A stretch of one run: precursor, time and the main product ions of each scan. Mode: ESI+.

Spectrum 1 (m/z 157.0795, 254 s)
Peak m/z, int
79.003, 10
84.957, 7
95.086, 10
137.071, 7
157.081, 100

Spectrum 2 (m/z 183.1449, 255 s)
Peak m/z, int
82.065, 16
93.068, 17
108.040, 11
111.115, 50
113.963, 17
121.098, 18
127.077, 6
137.054, 18
138.128, 100
141.963, 21
149.981, 18
156.137, 16
159.971, 30
165.138, 9
172.970, 11
177.979, 17
183.145, 34

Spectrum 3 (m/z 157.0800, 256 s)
Peak m/z, int
101.946, 21
136.951, 2
157.083, 100

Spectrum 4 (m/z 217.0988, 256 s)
Peak m/z, int
143.074, 97
157.019, 80
177.099, 95
183.025, 56
193.991, 78
198.953, 88
201.148, 100

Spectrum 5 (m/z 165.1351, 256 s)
Peak m/z, int
96.080, 73
97.082, 18
111.114, 100
116.000, 18
138.125, 71
139.128, 41
156.141, 36
162.000, 27

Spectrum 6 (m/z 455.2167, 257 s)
Peak m/z, int
104.080, 24
121.067, 37
133.081, 24
145.082, 26
173.100, 31
203.090, 24
211.094, 100
217.097, 23
245.070, 29
245.133, 25
249.088, 28
258.118, 32
267.134, 32
291.916, 26
341.374, 32
355.433, 43
360.361, 27
379.655, 36
383.151, 24
392.771, 28
403.219, 30
438.969, 28

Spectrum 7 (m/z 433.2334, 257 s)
Peak m/z, int
97.100, 10
125.097, 31
137.096, 12
148.992, 12
171.023, 14
171.100, 13
191.068, 10
227.124, 94
228.127, 11
245.136, 100
246.107, 12
246.136, 15
248.833, 10
287.119, 13
389.187, 12
396.362, 13
397.221, 15
415.233, 69
416.255, 12
425.684, 11
426.358, 11
431.291, 14

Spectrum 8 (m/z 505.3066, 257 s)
Peak m/z, int
89.061, 71
103.076, 100
113.058, 69
117.091, 37
133.035, 40
133.085, 42
144.074, 68
175.094, 42
177.118, 81
196.083, 46
209.137, 53
232.131, 44
237.853, 53
260.138, 43
297.191, 41
320.142, 37
369.747, 39
371.211, 38
422.147, 42
481.283, 39
494.264, 65
498.498, 67

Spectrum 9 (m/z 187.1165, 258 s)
Peak m/z, int
102.969, 17
134.937, 10
163.117, 4
170.958, 9
187.117, 100

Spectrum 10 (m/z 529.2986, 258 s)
Peak m/z, int
89.060, 69
103.074, 100
133.083, 79
147.099, 60
177.114, 53
227.109, 38
231.134, 37
246.145, 67
250.876, 46
261.105, 40
361.170, 37
369.311, 46
383.758, 39
409.414, 48
469.975, 58
484.269, 36
499.935, 37
522.557, 43
526.301, 37
526.724, 37
526.816, 38
527.299, 54

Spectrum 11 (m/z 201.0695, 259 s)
Peak m/z, int
95.087, 7
140.958, 9
147.121, 14
178.978, 8
185.011, 12
201.073, 100

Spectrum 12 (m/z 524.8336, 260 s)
Peak m/z, int
117.090, 32
133.084, 100
135.053, 29
177.111, 46
189.045, 26
225.110, 37
268.922, 28
280.846, 31
283.188, 26
331.139, 30
341.398, 31
349.896, 31
359.879, 26
365.146, 27
398.846, 27
408.864, 28
442.994, 42
448.319, 32
467.934, 31
507.503, 30
508.008, 31
511.966, 31

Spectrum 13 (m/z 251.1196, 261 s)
Peak m/z, int
131.963, 35
133.066, 31
133.085, 49
152.115, 35
176.939, 42
185.948, 23
186.918, 22
195.065, 26
222.949, 21
232.932, 25
232.959, 29
233.147, 38
234.948, 100
235.097, 45
235.127, 27
249.231, 42

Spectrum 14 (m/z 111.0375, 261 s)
Peak m/z, int
87.006, 45
88.024, 100
91.024, 54

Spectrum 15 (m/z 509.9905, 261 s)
Peak m/z, int
89.058, 22
103.073, 16
133.074, 13
134.990, 12
177.112, 24
191.122, 13
205.103, 11
207.053, 14
208.958, 15
229.920, 15
237.100, 12
265.162, 12
276.949, 16
346.325, 11
389.826, 12
408.223, 15
446.997, 16
451.485, 15
457.165, 17
498.492, 20
507.496, 100
507.988, 19

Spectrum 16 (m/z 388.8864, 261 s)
Peak m/z, int
133.061, 38
151.093, 45
203.075, 35
234.110, 38
254.874, 47
267.861, 44
269.134, 43
298.850, 53
316.856, 64
330.382, 33
341.866, 57
348.161, 39
353.226, 41
368.883, 61
369.374, 43
370.881, 31
373.925, 44
377.879, 42
386.289, 39
386.905, 44
387.294, 78
388.891, 100

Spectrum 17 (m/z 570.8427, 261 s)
Peak m/z, int
103.073, 100
117.091, 40
133.086, 27
147.099, 36
177.121, 30
189.039, 27
196.081, 30
209.140, 31
235.855, 31
246.145, 29
297.185, 27
320.899, 44
344.814, 28
345.878, 33
347.358, 32
428.839, 29
429.329, 30
447.856, 42
534.317, 30
535.314, 35
568.389, 37
570.839, 39

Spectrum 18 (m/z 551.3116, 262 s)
Peak m/z, int
89.060, 98
103.074, 82
131.069, 41
133.094, 76
147.101, 41
171.100, 30
184.977, 32
221.145, 29
235.147, 37
286.851, 32
291.929, 33
293.112, 29
333.215, 33
381.382, 45
451.528, 42
456.817, 32
485.451, 47
492.801, 30
513.801, 40
539.294, 36
541.837, 34
551.316, 100

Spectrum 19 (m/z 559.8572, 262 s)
Peak m/z, int
103.072, 100
133.083, 43
147.100, 45
148.104, 41
189.143, 50
191.133, 49
206.148, 42
223.214, 57
227.072, 49
239.165, 48
251.078, 71
279.088, 56
283.157, 68
345.215, 58
428.847, 42
471.925, 70
494.881, 64
496.993, 45
511.287, 73
531.955, 40
533.451, 43
534.711, 39

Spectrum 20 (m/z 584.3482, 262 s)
Peak m/z, int
89.058, 30
103.075, 100
118.095, 24
129.087, 25
133.089, 38
147.102, 46
161.114, 32
167.080, 24
177.112, 54
177.132, 25
204.123, 26
251.151, 35
296.994, 26
303.882, 28
359.884, 26
429.268, 31
438.807, 25
470.469, 38
486.207, 29
513.035, 25
535.789, 35
557.304, 28

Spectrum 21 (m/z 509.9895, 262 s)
Peak m/z, int
133.084, 71
175.092, 29
205.145, 24
321.931, 29
327.202, 24
328.825, 30
355.728, 31
357.129, 28
363.801, 45
371.227, 25
408.292, 30
417.273, 26
418.891, 37
420.228, 32
470.788, 27
472.836, 25
473.806, 31
481.289, 32
498.483, 75
507.288, 25
507.501, 100
508.051, 25

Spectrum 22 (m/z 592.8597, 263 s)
Peak m/z, int
89.057, 100
103.074, 95
117.093, 28
133.094, 36
147.098, 77
161.104, 27
166.090, 31
176.141, 33
177.113, 55
187.090, 29
189.080, 49
202.119, 39
257.136, 33
428.841, 44
439.771, 28
460.328, 28
529.978, 33
534.788, 30
537.307, 45
540.368, 27
585.072, 34
592.866, 93

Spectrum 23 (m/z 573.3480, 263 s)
Peak m/z, int
101.059, 86
103.075, 55
133.086, 75
177.108, 100
207.060, 65
335.842, 78
342.826, 94
347.012, 54
371.240, 81
382.832, 59
383.030, 55
388.383, 61
401.206, 61
426.789, 61
452.816, 69
477.404, 57
488.031, 56
507.827, 65
513.280, 59
514.391, 89
556.293, 75
566.899, 77

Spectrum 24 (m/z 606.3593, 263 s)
Peak m/z, int
103.074, 97
117.126, 54
133.086, 59
136.076, 53
161.113, 84
177.113, 100
233.064, 48
239.139, 45
265.169, 38
277.144, 34
309.087, 43
345.103, 35
387.175, 35
395.786, 33
420.829, 41
455.284, 42
460.722, 60
491.794, 35
500.353, 40
506.868, 39
544.803, 54
580.336, 35

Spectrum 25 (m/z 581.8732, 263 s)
Peak m/z, int
89.083, 29
103.075, 100
131.124, 20
133.087, 20
161.118, 22
175.096, 35
221.147, 26
281.077, 29
283.177, 24
321.375, 25
354.335, 25
360.395, 23
364.777, 22
419.831, 21
421.081, 22
425.242, 27
451.401, 23
455.300, 21
469.312, 22
470.780, 20
535.922, 25
578.835, 25

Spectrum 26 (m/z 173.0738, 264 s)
Peak m/z, int
97.991, 13
106.965, 25
131.931, 13
148.046, 12
155.976, 18
167.950, 16
173.078, 100

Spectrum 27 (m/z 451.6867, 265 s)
Peak m/z, int
177.110, 7
191.130, 7
221.130, 7
221.209, 8
226.872, 5
232.999, 13
244.993, 5
251.005, 7
283.171, 5
288.988, 5
349.011, 6
367.022, 13
368.011, 5
405.227, 7
409.029, 8
414.187, 5
427.021, 6
431.185, 13
431.679, 17
440.190, 100
440.684, 22
442.185, 5

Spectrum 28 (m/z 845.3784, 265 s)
Peak m/z, int
127.075, 19
217.030, 20
245.191, 21
357.054, 21
375.054, 55
376.065, 25
453.339, 40
467.896, 15
471.334, 26
494.363, 16
511.343, 64
512.343, 30
587.359, 16
666.344, 16
666.856, 19
669.360, 100
670.362, 28
671.369, 17
752.655, 19
773.820, 21
808.054, 16
843.550, 15

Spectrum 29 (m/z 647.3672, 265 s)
Peak m/z, int
103.077, 100
117.092, 46
147.100, 26
163.109, 27
181.122, 25
215.173, 26
221.138, 37
287.099, 22
299.911, 24
358.243, 28
372.803, 28
395.806, 26
453.342, 100
454.342, 49
474.907, 25
491.288, 22
512.050, 26
536.581, 25
544.722, 22
586.380, 26
612.354, 24
622.843, 22

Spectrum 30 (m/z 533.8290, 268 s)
Peak m/z, int
103.074, 100
131.098, 31
133.083, 36
136.077, 34
147.104, 96
158.087, 36
166.116, 25
220.123, 27
242.136, 28
271.141, 30
298.202, 26
345.188, 25
371.118, 26
371.706, 29
418.109, 30
435.213, 33
451.936, 25
488.016, 25
515.664, 26
517.797, 24
531.368, 34
533.829, 72

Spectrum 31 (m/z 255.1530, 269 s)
Peak m/z, int
109.098, 11
131.977, 11
134.107, 11
135.082, 8
139.079, 11
151.143, 23
153.086, 13
163.072, 11
177.129, 12
191.147, 25
193.158, 9
195.135, 100
196.136, 10
235.101, 9
236.949, 20
237.182, 8
237.222, 11
237.280, 5
239.145, 9
245.069, 9

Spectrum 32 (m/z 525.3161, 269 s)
Peak m/z, int
87.047, 31
103.073, 100
117.091, 45
133.082, 42
147.100, 94
147.126, 29
155.099, 34
161.116, 67
177.110, 94
223.154, 41
251.168, 37
261.148, 32
280.703, 30
297.179, 27
301.072, 33
310.906, 28
370.173, 31
391.978, 27
397.787, 29
442.819, 27
482.812, 29
510.995, 33

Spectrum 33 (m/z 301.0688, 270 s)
Peak m/z, int
123.123, 82
196.912, 51
227.987, 52
234.950, 70
245.895, 51
257.934, 71
258.983, 24
267.952, 100
276.930, 68
283.165, 49
288.910, 50
297.912, 65

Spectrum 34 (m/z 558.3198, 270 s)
Peak m/z, int
89.059, 14
103.074, 30
117.090, 14
133.082, 6
147.098, 9
163.116, 5
169.092, 5
175.154, 6
177.113, 10
191.131, 5
207.060, 6
250.166, 5
268.157, 5
278.092, 5
341.228, 5
377.220, 5
484.869, 7
555.321, 6
555.814, 10
555.845, 11
556.346, 7
558.327, 100

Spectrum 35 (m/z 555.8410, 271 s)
Peak m/z, int
103.075, 68
104.078, 56
117.089, 39
133.091, 100
145.115, 35
147.099, 90
161.115, 63
162.122, 39
175.130, 62
177.113, 35
201.103, 41
209.132, 37
253.180, 32
268.159, 39
337.094, 36
369.897, 32
377.461, 33
390.881, 31
462.039, 32
499.153, 39
518.813, 34
534.904, 36

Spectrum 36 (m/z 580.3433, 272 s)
Peak m/z, int
89.060, 19
103.072, 16
118.093, 11
133.078, 16
177.113, 13
191.125, 23
199.090, 12
222.133, 9
239.144, 10
283.153, 9
301.187, 11
311.830, 9
364.839, 10
417.370, 10
458.826, 12
519.298, 9
563.987, 10
577.857, 16
578.012, 10
578.367, 12
578.669, 11
580.338, 100

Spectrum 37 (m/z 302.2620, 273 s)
Peak m/z, int
183.175, 9
200.202, 6
226.922, 4
236.236, 15
249.219, 9
264.232, 9
266.247, 100
267.199, 4
267.246, 21
271.921, 4
284.257, 34
285.263, 7

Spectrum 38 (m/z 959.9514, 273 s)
Peak m/z, int
177.057, 34
269.130, 73
346.265, 51
411.097, 62
442.982, 49
445.164, 46
455.341, 45
494.474, 62
505.043, 39
507.740, 100
535.145, 45
604.722, 68
663.371, 38
708.297, 51
715.901, 42
743.192, 66
754.690, 88
755.172, 60
768.679, 37
842.342, 34
878.122, 42
889.618, 34

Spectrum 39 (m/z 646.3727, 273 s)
Peak m/z, int
90.066, 9
103.074, 30
147.101, 13
158.116, 11
177.114, 15
184.122, 11
205.081, 10
220.133, 9
221.147, 9
248.994, 9
299.212, 9
355.297, 9
395.217, 9
462.925, 9
473.881, 29
501.400, 9
570.933, 9
597.340, 9
602.067, 12
643.899, 25
644.406, 30
646.375, 100

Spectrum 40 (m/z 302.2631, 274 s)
Peak m/z, int
113.061, 27
174.095, 25
193.936, 35
196.900, 35
197.155, 18
197.212, 11
200.184, 26
213.156, 27
220.971, 34
226.892, 36
227.035, 29
234.217, 28
237.243, 19
255.151, 19
264.229, 21
265.174, 31
266.219, 21
266.251, 100
267.230, 28
282.155, 25
284.255, 40
285.119, 27

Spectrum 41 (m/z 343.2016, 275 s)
Peak m/z, int
202.103, 100
222.199, 79
226.210, 84
230.935, 98
255.869, 40
270.850, 56
303.181, 65
307.116, 74
311.128, 60
319.166, 79
320.909, 73
321.113, 15
324.106, 23
335.109, 89
341.156, 52
341.189, 36
341.263, 74

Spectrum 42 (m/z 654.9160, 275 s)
Peak m/z, int
103.076, 100
161.115, 63
171.110, 28
177.113, 52
209.128, 54
210.137, 30
252.136, 31
257.821, 32
260.156, 48
267.175, 28
296.134, 28
314.377, 35
334.194, 33
375.158, 44
525.359, 40
530.495, 40
541.286, 33
552.813, 28
588.364, 33
592.867, 28
597.354, 41
653.388, 51

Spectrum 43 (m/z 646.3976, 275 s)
Peak m/z, int
83.086, 39
109.063, 40
131.108, 43
133.082, 100
136.080, 43
177.114, 60
195.075, 41
257.132, 41
291.099, 40
297.143, 39
367.813, 53
439.322, 46
476.349, 40
488.804, 41
497.808, 40
499.302, 39
506.777, 46
513.269, 40
522.722, 38
561.783, 49
602.329, 47
643.892, 81

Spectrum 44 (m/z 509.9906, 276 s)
Peak m/z, int
89.060, 25
103.073, 96
104.079, 45
133.084, 79
147.097, 27
149.097, 25
153.102, 26
177.112, 47
184.054, 22
188.080, 22
188.104, 36
232.919, 27
251.083, 37
329.188, 22
367.900, 26
368.448, 23
441.289, 24
451.510, 40
498.496, 100
499.498, 40
501.055, 28
507.494, 100

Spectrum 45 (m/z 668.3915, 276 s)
Peak m/z, int
84.080, 52
95.082, 51
103.072, 52
158.141, 45
162.917, 32
175.131, 41
324.701, 54
333.352, 68
358.316, 39
394.214, 44
395.111, 47
415.252, 69
423.162, 39
468.021, 41
494.827, 36
509.070, 43
551.040, 34
552.230, 32
626.236, 52
640.771, 33
665.896, 100
666.465, 41

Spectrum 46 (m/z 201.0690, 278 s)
Peak m/z, int
153.108, 19
163.961, 14
201.073, 100

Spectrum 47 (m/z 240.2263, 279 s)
Peak m/z, int
95.081, 12
105.029, 10
157.082, 9
166.937, 17
199.116, 18
203.144, 9
221.147, 18
232.935, 13
240.230, 100

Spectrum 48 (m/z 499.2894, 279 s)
Peak m/z, int
103.078, 17
117.088, 8
187.067, 9
188.100, 12
189.108, 7
195.092, 8
252.919, 12
263.117, 7
268.936, 8
371.879, 10
416.812, 7
426.954, 8
437.277, 8
457.971, 12
470.910, 8
478.176, 8
478.285, 7
495.175, 9
496.278, 7
496.313, 8
496.598, 7
499.295, 100

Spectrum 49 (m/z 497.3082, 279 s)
Peak m/z, int
85.068, 44
89.055, 38
94.077, 39
99.046, 37
103.072, 85
117.087, 77
161.114, 35
199.092, 56
221.139, 77
246.148, 46
286.862, 39
306.206, 35
330.879, 36
347.194, 38
355.829, 39
369.812, 54
370.240, 40
382.334, 46
386.825, 37
435.249, 53
493.294, 45
497.308, 100

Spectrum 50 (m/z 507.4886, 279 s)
Peak m/z, int
103.075, 71
127.076, 45
133.081, 62
158.090, 37
161.123, 39
177.110, 100
191.166, 39
212.915, 37
263.883, 39
271.206, 38
279.181, 47
305.045, 39
322.805, 39
331.027, 39
340.896, 39
341.218, 45
353.832, 40
411.256, 37
431.256, 43
451.487, 41
453.945, 61
507.494, 60

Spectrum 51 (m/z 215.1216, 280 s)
Peak m/z, int
105.054, 100
123.068, 9
149.133, 8
192.938, 7
215.124, 7

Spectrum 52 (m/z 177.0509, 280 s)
Peak m/z, int
149.024, 100
149.055, 8
150.027, 15
159.963, 6
177.050, 5

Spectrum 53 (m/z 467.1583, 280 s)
Peak m/z, int
87.042, 9
103.075, 13
147.097, 8
177.108, 8
216.072, 8
237.860, 8
244.127, 9
245.079, 100
245.148, 8
246.078, 17
273.132, 8
322.865, 8
329.399, 10
339.386, 10
345.868, 11
353.870, 11
381.853, 8
400.374, 8
415.848, 10
421.065, 8
433.088, 7
453.544, 8

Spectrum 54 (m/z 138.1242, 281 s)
Peak m/z, int
75.992, 11
84.965, 11
93.069, 6
95.083, 9
96.079, 7
102.969, 20
108.081, 14
109.086, 10
110.095, 7
119.084, 9
120.980, 7
138.126, 100

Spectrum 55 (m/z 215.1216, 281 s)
Peak m/z, int
105.055, 100
106.063, 24
123.069, 21
153.107, 10
172.173, 9
174.974, 25

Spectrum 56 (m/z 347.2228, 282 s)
Peak m/z, int
85.028, 5
154.058, 5
157.082, 10
174.984, 5
202.167, 6
242.226, 4
251.071, 6
253.080, 6
254.201, 5
269.915, 10
275.870, 7
287.196, 100
288.209, 11
289.201, 8
345.048, 5
345.197, 4

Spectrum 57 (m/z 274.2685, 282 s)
Peak m/z, int
201.062, 12
202.900, 3
220.034, 10
231.139, 12
235.047, 12
244.046, 8
246.108, 8
251.949, 14
254.961, 7
255.913, 12
256.041, 10
256.255, 5
274.271, 100

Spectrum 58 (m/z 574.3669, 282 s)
Peak m/z, int
89.059, 34
103.074, 89
117.091, 100
118.091, 25
129.090, 24
131.110, 25
133.086, 71
147.099, 76
175.131, 35
191.123, 43
237.160, 24
275.165, 30
279.180, 24
306.157, 23
340.725, 25
368.238, 23
373.234, 23
380.849, 25
421.910, 26
453.165, 32
462.965, 39
467.859, 27

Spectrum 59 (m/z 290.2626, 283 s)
Peak m/z, int
83.020, 2
131.074, 2
133.090, 2
170.104, 2
171.103, 4
175.117, 3
220.939, 2
222.929, 3
223.919, 2
228.222, 3
229.192, 3
241.941, 2
242.249, 19
243.255, 4
248.941, 2
254.246, 2
255.941, 2
265.992, 3
272.263, 2
273.256, 4
288.294, 2
290.267, 100

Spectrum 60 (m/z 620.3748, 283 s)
Peak m/z, int
89.068, 16
101.060, 16
103.075, 82
117.091, 77
147.099, 100
161.118, 31
177.109, 42
188.083, 18
191.128, 35
199.082, 17
202.115, 16
223.155, 26
304.189, 19
338.876, 20
377.217, 21
384.930, 18
385.313, 17
403.227, 23
498.289, 16
520.081, 15
547.209, 17
587.849, 22

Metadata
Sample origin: Homo sapiens
Instrument: maXis
Sample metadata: clinical group: healthy; method: C18 reverse phase, ESI positive, maXis; extract: ethanol-water 1:1; material: facial skin swab
Project: Shiseido skin samples
